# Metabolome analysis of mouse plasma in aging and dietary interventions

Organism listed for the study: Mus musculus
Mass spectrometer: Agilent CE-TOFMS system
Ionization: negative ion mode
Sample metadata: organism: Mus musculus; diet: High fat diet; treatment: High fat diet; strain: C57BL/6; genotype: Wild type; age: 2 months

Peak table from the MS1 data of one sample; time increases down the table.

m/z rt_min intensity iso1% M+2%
62.030 22.67 2.4e3 - -
65.999 22.68 1.3e3 - -
60.844 22.69 2.7e3 - -
60.568 22.72 3.7e3 - -
60.935 22.72 2.5e3 - -
92.694 22.73 1.3e3 - -
61.158 22.74 2.5e3 - -
61.418 22.74 1.9e3 - -
118.698 22.74 1.8e3 - -
118.932 22.74 1.7e3 - -
58.972 22.75 4.2e3 - -
120.549 22.75 3.8e3 - -
60.772 22.75 2.9e3 - -
58.500 22.75 2.3e3 - -
121.817 22.75 1.4e3 - -
58.873 22.76 4.2e3 - -
92.313 22.76 3.5e3 - -
92.391 22.76 2.8e3 - -
91.035 22.76 2.0e3 - -
92.537 22.76 2.0e3 - -
77.023 22.76 1.9e3 - -
58.585 22.77 3.3e3 - -
118.160 22.77 2.0e3 - -
121.727 22.77 1.5e3 - -
58.941 22.78 4.4e3 - -
120.172 22.81 7.5e3 - -
60.487 22.81 4.2e3 - -
194.988 22.81 2.5e3 - -
60.184 22.82 6.6e3 - -
61.618 22.82 1.6e3 - -
124.040 22.84 1.8e3 - -
58.829 22.85 4.3e3 - -
120.805 22.85 2.7e3 - -
121.341 22.85 2.1e3 - -
61.874 22.85 1.5e3 - -
58.557 22.86 3.4e3 - -
92.335 22.86 3.2e3 - -
118.844 22.86 1.5e3 - -
61.637 22.87 1.6e3 - -
61.655 22.87 1.6e3 - -
59.936 22.88 7.7e3 - -
58.660 22.88 4.4e3 - -
58.882 22.88 4.2e3 - -
120.779 22.88 2.8e3 - -
66.001 22.88 1.5e3 - -
120.612 22.91 3.4e3 - -
144.996 22.91 1.9e3 - -
121.432 22.91 1.8e3 - -
60.202 22.92 6.5e3 - -
94.991 22.93 1.7e3 - -
106.025 22.94 1.9e3 - -
61.495 22.94 1.7e3 - -
58.802 22.95 4.1e3 - -
123.991 22.95 1.7e3 - -
61.837 22.95 1.4e3 - -
118.381 22.96 2.0e3 - -
60.514 22.97 4.0e3 - -
61.235 22.97 2.2e3 - -
682.030 22.97 1.5e3 - -
118.927 22.98 1.9e3 - -
120.740 22.99 3.0e3 - -
150.044 22.99 1.5e3 - -
58.562 23.01 3.2e3 - -
121.765 23.01 1.5e3 - -
120.855 23.02 2.7e3 - -
120.990 23.02 2.5e3 - -
152.063 23.02 1.5e3 - -
94.016 23.03 5.0e3 - -
92.313 23.03 3.5e3 - -
92.537 23.03 2.0e3 - -
60.184 23.05 7.1e3 - -
60.206 23.05 6.4e3 - -
92.475 23.05 2.3e3 - -
61.335 23.05 2.0e3 - -
66.000 23.05 1.5e3 - -
58.767 23.06 4.3e3 - -
120.446 23.07 4.1e3 - -
124.035 23.07 1.6e3 - -
121.585 23.07 1.6e3 - -
61.746 23.08 1.5e3 - -
60.654 23.09 3.5e3 - -
120.945 23.09 2.4e3 - -
194.988 23.09 2.3e3 - -
60.473 23.11 4.2e3 - -
60.500 23.11 4.1e3 - -
106.021 23.11 1.7e3 - -
61.920 23.11 1.4e3 - -
118.640 23.12 1.8e3 - -
144.995 23.13 2.1e3 - -
61.554 23.14 1.6e3 - -
58.798 23.15 4.0e3 - -
61.089 23.15 3.3e3 - -
92.234 23.16 4.3e3 - -
123.993 23.16 1.8e3 - -
120.172 23.17 7.4e3 - -
77.997 23.17 4.5e3 - -
120.606 23.17 3.4e3 - -
61.171 23.17 2.4e3 - -
121.406 23.17 1.9e3 - -
58.865 23.18 4.1e3 - -
60.536 23.18 4.0e3 - -
60.717 23.18 3.0e3 - -
120.984 23.21 2.3e3 - -
118.407 23.21 2.0e3 - -
120.766 23.22 3.0e3 - -
144.990 23.22 2.3e3 - -
61.627 23.22 1.6e3 - -
61.815 23.22 1.5e3 - -
120.984 23.23 2.3e3 - -
118.895 23.23 1.6e3 - -
92.694 23.23 1.5e3 - -
91.036 23.23 1.4e3 - -
58.802 23.24 4.2e3 - -
118.958 23.24 1.6e3 - -
120.574 23.25 3.7e3 - -
61.299 23.25 2.3e3 - -
106.025 23.25 1.9e3 - -
124.035 23.25 1.7e3 - -
150.048 23.25 1.5e3 - -
61.559 23.26 1.7e3 - -
123.989 23.26 1.7e3 - -
60.283 23.27 5.7e3 - -
89.024 23.27 1.7e3 - -
121.727 23.27 1.5e3 - -
61.536 23.28 1.7e3 - -
121.316 23.30 2.1e3 - -
61.655 23.30 1.6e3 - -
58.905 23.31 4.1e3 - -
121.502 23.31 1.7e3 - -
124.039 23.31 1.6e3 - -
118.160 23.32 1.8e3 - -
58.860 23.34 4.2e3 - -
60.184 23.35 6.5e3 - -
60.206 23.35 6.2e3 - -
60.808 23.35 2.7e3 - -
92.548 23.35 2.0e3 - -
60.166 23.36 7.1e3 - -
60.523 23.37 3.8e3 - -
144.991 23.37 2.0e3 - -
123.993 23.37 1.9e3 - -
120.408 23.38 4.3e3 - -
120.817 23.38 2.7e3 - -
106.021 23.38 1.6e3 - -
92.486 23.40 2.2e3 - -
121.399 23.40 1.9e3 - -
60.328 23.41 5.2e3 - -
92.336 23.41 3.0e3 - -
92.621 23.42 1.6e3 - -
92.593 23.42 1.6e3 - -
61.929 23.42 1.4e3 - -
59.882 23.43 8.5e3 - -
92.190 23.44 5.1e3 - -
94.016 23.44 4.5e3 - -
92.314 23.44 3.4e3 - -
120.664 23.44 3.2e3 - -
61.481 23.44 1.8e3 - -
62.066 23.44 1.5e3 - -
120.211 23.45 6.9e3 - -
120.172 23.47 7.3e3 - -
121.579 23.47 1.7e3 - -
120.984 23.48 2.5e3 - -
121.175 23.48 2.5e3 - -
94.996 23.50 1.4e3 - -
194.988 23.51 2.2e3 - -
91.037 23.51 1.9e3 - -
77.022 23.51 1.8e3 - -
60.717 23.52 3.2e3 - -
60.772 23.52 3.0e3 - -
118.926 23.52 1.8e3 - -
118.299 23.53 1.9e3 - -
117.983 23.53 1.5e3 - -
118.185 23.55 1.9e3 - -
121.387 23.55 1.9e3 - -
121.419 23.55 1.8e3 - -
60.301 23.56 5.5e3 - -
120.395 23.56 4.6e3 - -
60.917 23.56 2.6e3 - -
144.991 23.56 1.9e3 - -
120.242 23.58 5.6e3 - -
106.025 23.61 1.9e3 - -
60.817 23.62 2.8e3 - -
119.968 23.63 6.7e3 - -
92.224 23.63 4.8e3 - -
61.272 23.63 2.1e3 - -
118.110 23.63 1.9e3 - -
118.672 23.63 1.7e3 - -
61.883 23.63 1.4e3 - -
61.915 23.63 1.4e3 - -
121.278 23.64 2.1e3 - -
118.274 23.64 2.0e3 - -
59.877 23.66 8.6e3 - -
118.774 23.66 1.6e3 - -
92.336 23.67 3.1e3 - -
144.995 23.68 2.3e3 - -
294.981 23.70 2.0e3 - -
682.024 23.70 1.7e3 - -
61.773 23.70 1.5e3 - -
92.224 23.71 4.5e3 - -
59.959 23.72 7.4e3 - -
60.708 23.72 3.2e3 - -
